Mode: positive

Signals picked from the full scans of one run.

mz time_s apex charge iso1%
536.759 346 8.8e4 2 44
893.208 346 8.8e4 1 43
279.243 346 6.8e4 - -
441.152 346 6.7e4 - -
1090.544 346 4.7e4 1 50
472.342 346 4.3e4 - -
417.118 346 4.0e4 - -
257.555 346 3.5e4 - -
554.289 346 3.4e4 2 62
414.762 346 3.1e4 - -
278.068 346 3.0e4 - -
1030.522 346 2.6e4 - -
679.297 347 3.0e5 1 32
526.294 347 2.6e5 2 59
163.133 347 2.2e5 - -
425.178 347 1.3e5 1 17
528.771 347 1.1e5 2 50
259.191 347 9.1e4 2 25
519.081 347 7.5e4 - -
596.416 347 6.2e4 1 37
414.153 347 5.6e4 - -
519.391 347 4.4e4 - -
716.398 347 4.0e4 2 79
546.291 347 3.8e4 2 65
889.335 347 3.5e4 - -
638.800 347 3.2e4 2 85
1012.511 347 3.0e4 - -
440.152 347 2.9e4 - -
1053.568 347 2.7e4 - -
881.302 347 2.6e4 - -
888.495 347 2.6e4 - -
879.307 348 2.2e5 - -
857.345 348 1.2e5 - -
260.222 348 8.1e4 - -
895.302 348 6.9e4 1 47
821.324 348 6.5e4 1 45
865.308 348 3.9e4 - -
960.515 348 2.8e4 - -
1254.613 349 1.5e5 1 61
798.464 349 1.5e5 1 36
